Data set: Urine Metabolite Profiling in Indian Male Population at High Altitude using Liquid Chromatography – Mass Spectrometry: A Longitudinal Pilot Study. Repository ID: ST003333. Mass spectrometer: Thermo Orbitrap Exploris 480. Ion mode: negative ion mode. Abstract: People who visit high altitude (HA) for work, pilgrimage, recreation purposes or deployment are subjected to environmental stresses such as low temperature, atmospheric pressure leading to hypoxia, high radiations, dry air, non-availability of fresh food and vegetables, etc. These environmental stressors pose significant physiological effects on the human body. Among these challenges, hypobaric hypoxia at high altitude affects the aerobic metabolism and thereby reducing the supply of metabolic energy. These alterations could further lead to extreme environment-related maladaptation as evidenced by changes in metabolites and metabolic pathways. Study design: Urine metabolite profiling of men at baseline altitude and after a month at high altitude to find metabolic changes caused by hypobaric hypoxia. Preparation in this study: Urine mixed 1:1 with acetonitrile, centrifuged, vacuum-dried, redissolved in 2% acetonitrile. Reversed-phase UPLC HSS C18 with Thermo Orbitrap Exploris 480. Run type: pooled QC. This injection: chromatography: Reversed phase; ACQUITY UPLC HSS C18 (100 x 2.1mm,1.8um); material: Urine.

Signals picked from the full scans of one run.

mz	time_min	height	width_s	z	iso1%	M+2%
375.074	7.30	3.5e6	5	-	-	-
237.022	7.30	2.8e6	5	-	-	-
363.201	7.30	2.7e6	17	-	-	-
375.165	7.30	2.6e6	12	-	-	-
659.326	7.30	2.5e6	11	-	-	-
359.206	7.30	2.5e6	12	-	-	-
411.183	7.30	2.2e6	6	-	-	-
659.290	7.30	2.2e6	6	-	-	-
425.216	7.30	2.1e6	11	-	-	-
511.253	7.32	1.2e7	5	1	31	-
305.159	7.32	1.2e7	3	-	-	-
671.290	7.32	8.7e6	5	-	-	-
165.091	7.32	8.3e6	6	-	-	-
237.112	7.32	8.0e6	5	-	-	-
365.123	7.32	7.8e6	7	-	-	-
673.269	7.32	5.9e6	4	-	-	-
596.272	7.32	5.7e6	6	-	-	-
673.305	7.32	5.7e6	10	-	-	-
531.279	7.32	4.6e6	6	-	-	-
515.284	7.32	4.5e6	12	1	28	-
332.142	7.32	4.4e6	11	-	-	-
383.169	7.32	3.3e6	5	-	-	-
340.085	7.32	2.9e6	7	-	-	-
733.363	7.32	2.3e6	11	-	-	-
449.237	7.32	2.0e6	9	-	-	-
805.362	7.32	2.0e6	9	-	-	-
465.247	7.33	1.4e7	7	-	-	-
315.180	7.33	1.4e7	7	1	19	-
363.165	7.33	1.2e7	4	-	-	-
421.149	7.33	1.1e7	4	-	-	-
215.128	7.33	9.6e6	7	-	-	-
325.164	7.33	9.6e6	8	1	22	-
405.211	7.33	8.9e6	12	1	22	-
807.379	7.33	5.2e6	4	1	45	-
755.311	7.33	4.2e6	9	-	-	-
255.123	7.33	4.2e6	9	-	-	-
383.206	7.33	4.1e6	15	-	-	-
777.352	7.33	3.0e6	11	-	-	-
661.306	7.33	2.2e6	9	-	-	-
253.107	7.35	1.3e7	4	-	-	-
348.147	7.35	1.1e7	5	-	-	-
423.164	7.35	9.7e6	5	-	-	-
355.138	7.35	8.7e6	5	-	-	-
319.175	7.35	7.0e6	12	1	26	-
366.100	7.35	6.4e6	7	-	-	-
259.154	7.35	5.5e6	4	-	-	-
487.217	7.35	4.7e6	8	-	-	-
373.258	7.35	3.2e6	14	-	-	-
489.178	7.35	3.2e6	5	-	-	-
117.019	7.35	2.3e6	26	-	-	-
398.199	7.35	2.3e6	4	-	-	-
801.352	7.35	2.1e6	8	-	-	-
747.378	7.35	2.1e6	9	-	-	-
809.394	7.35	2.0e6	18	-	-	-
409.222	7.35	1.9e6	14	-	-	-
503.284	7.35	1.8e6	37	-	-	-
113.024	7.37	1.6e7	17	-	-	-
405.248	7.37	1.4e7	6	1	25	-
442.189	7.37	1.2e7	5	-	-	-
663.285	7.37	1.2e7	4	-	-	-
417.175	7.37	1.1e7	21	1	26	-
853.419	7.37	6.5e6	5	-	-	-
528.262	7.37	4.0e6	15	-	-	-
356.116	7.37	2.4e6	5	-	-	-
530.267	7.37	2.0e6	18	-	-	-
422.126	7.37	1.8e6	4	-	-	-
379.211	7.37	1.8e6	15	-	-	-
711.284	7.38	1.1e7	5	1	37	-
731.310	7.38	9.1e6	4	-	-	-
441.138	7.38	8.8e6	6	-	-	-
167.107	7.38	8.4e6	6	-	-	-
349.201	7.38	7.8e6	5	-	-	-
757.326	7.38	6.8e6	6	1	41	-
751.316	7.38	6.2e6	8	1	38	-
379.115	7.38	5.1e6	4	-	-	-
265.143	7.38	4.9e6	7	-	-	-
729.313	7.38	4.6e6	4	-	-	-
709.269	7.38	4.1e6	6	-	-	-
226.390	7.38	3.9e6	10	-	-	-
759.342	7.38	3.3e6	11	-	-	-
773.357	7.38	3.1e6	19	-	-	-
697.269	7.38	3.0e6	6	-	-	-
213.149	7.38	2.9e6	7	-	-	-
202.116	7.38	2.9e6	5	-	-	-
663.321	7.38	2.4e6	6	-	-	-
444.194	7.38	2.1e6	20	-	-	-
756.350	7.38	2.0e6	5	-	-	-
385.167	7.40	1.6e7	9	1	25	-
350.163	7.40	1.3e7	6	-	-	-
485.237	7.40	7.2e6	13	1	33	-
319.121	7.40	6.2e6	8	-	-	-
477.232	7.40	5.9e6	7	-	-	-
546.290	7.40	4.9e6	6	-	-	-
181.123	7.40	4.4e6	12	-	-	-
811.409	7.40	4.2e6	4	-	-	-
337.164	7.40	4.0e6	7	-	-	-
272.128	7.40	3.3e6	5	-	-	-
641.352	7.40	2.9e6	8	-	-	-
719.347	7.40	2.7e6	8	-	-	-
429.138	7.40	2.6e6	5	-	-	-
319.165	7.40	2.1e6	8	-	-	-
317.196	7.40	2.1e6	19	-	-	-
499.253	7.40	2.1e6	22	-	-	-
467.263	7.42	1.4e7	5	1	29	-
567.315	7.42	1.2e7	4	1	37	-
497.274	7.42	1.2e7	5	1	35	-
162.022	7.42	1.1e7	6	-	-	-
327.180	7.42	9.2e6	8	1	22	-
663.357	7.42	9.1e6	3	-	-	-
439.196	7.42	6.4e6	15	1	24	-
343.121	7.42	3.3e6	8	-	-	-
423.147	7.42	3.2e6	4	-	-	-
293.048	7.42	2.6e6	4	-	-	-
371.206	7.42	2.1e6	28	-	-	-
697.305	7.42	2.1e6	5	-	-	-
353.123	7.43	1.0e7	9	1	20	-
497.201	7.43	7.0e6	5	-	-	-
412.178	7.43	5.1e6	7	-	-	-
699.321	7.43	3.6e6	7	-	-	-
362.163	7.43	2.3e6	17	-	-	-
333.154	7.45	1.4e7	6	1	16	-
513.269	7.45	1.1e7	7	1	27	-
237.112	7.45	7.8e6	4	-	-	-
455.191	7.45	6.2e6	9	-	-	-
224.128	7.45	5.1e6	6	-	-	-
941.471	7.45	4.2e6	5	-	-	-
415.232	7.45	3.6e6	28	-	-	-
740.355	7.45	3.0e6	4	-	-	-
739.352	7.45	2.9e6	5	-	-	-
491.248	7.45	2.3e6	6	-	-	-
501.269	7.45	2.3e6	48	-	-	-
313.201	7.45	1.9e6	7	-	-	-
283.118	7.47	1.2e7	4	-	-	-
317.159	7.47	1.1e7	5	-	-	-
155.107	7.47	6.4e6	5	-	-	-
327.090	7.47	5.1e6	8	-	-	-
318.137	7.47	4.3e6	7	-	-	-
266.035	7.47	4.0e6	19	-	-	-
464.300	7.47	3.3e6	4	-	-	-
841.383	7.47	2.9e6	8	-	-	-
847.393	7.47	2.2e6	5	-	-	-
251.030	7.47	2.0e6	12	-	-	-
839.367	7.47	1.9e6	16	-	-	-
177.040	7.47	1.8e6	12	-	-	-
845.378	7.47	1.8e6	8	-	-	-
441.211	7.48	1.4e7	7	1	28	-
261.043	7.48	1.3e7	8	-	-	-
391.196	7.48	1.2e7	4	-	-	-
377.180	7.48	9.4e6	4	-	-	-
360.183	7.48	7.7e6	5	-	-	-
183.102	7.48	7.4e6	6	-	-	-
713.300	7.48	5.1e6	4	-	-	-
365.159	7.48	4.4e6	10	-	-	-
759.378	7.48	3.6e6	15	-	-	-
761.357	7.48	2.4e6	10	-	-	-
711.321	7.48	2.2e6	6	-	-	-
289.020	7.48	2.1e6	4	-	-	-
313.110	7.50	1.5e7	6	1	19	-
389.180	7.50	1.5e7	4	-	-	-
526.246	7.50	1.1e7	6	1	43	10
509.237	7.50	1.1e7	5	-	-	-
273.076	7.50	1.0e7	3	-	-	-
300.180	7.50	1.0e7	4	-	-	-
357.263	7.50	9.5e6	4	-	-	-
257.175	7.50	8.1e6	4	-	-	-
355.175	7.50	8.1e6	8	1	23	-
402.194	7.50	7.4e6	5	-	-	-
517.300	7.50	7.2e6	7	1	34	-
379.121	7.50	6.6e6	16	-	-	-
277.020	7.50	6.4e6	5	-	-	-
365.141	7.50	6.2e6	5	-	-	-
304.158	7.50	6.1e6	5	-	-	-
689.337	7.50	6.1e6	4	-	-	-
331.211	7.50	6.0e6	4	-	-	-
357.154	7.50	6.0e6	6	-	-	-
321.181	7.50	5.4e6	7	-	-	-
273.133	7.50	5.3e6	4	-	-	-
430.206	7.50	5.3e6	4	-	-	-
169.123	7.50	5.1e6	5	-	-	-
677.337	7.50	5.0e6	7	-	-	-
757.362	7.50	4.9e6	4	-	-	-
475.216	7.50	4.9e6	6	-	-	-
329.196	7.50	4.6e6	7	-	-	-
236.024	7.50	4.5e6	10	-	-	-
369.173	7.50	4.3e6	14	-	-	-
275.004	7.50	3.4e6	5	-	-	-
525.232	7.50	3.3e6	9	-	-	-
687.357	7.50	2.8e6	7	-	-	-
329.232	7.50	2.4e6	5	-	-	-
427.232	7.50	2.1e6	38	-	-	-
453.211	7.50	2.1e6	7	-	-	-
514.299	7.50	1.8e6	8	-	-	-
239.128	7.52	7.4e6	6	-	-	-
483.222	7.52	3.9e6	7	-	-	-
263.128	7.52	3.3e6	8	-	-	-
287.185	7.52	2.9e6	7	-	-	-
293.105	7.52	2.4e6	5	-	-	-
471.185	7.52	2.2e6	14	-	-	-
471.258	7.52	2.1e6	4	-	-	-
379.151	7.52	2.1e6	7	-	-	-
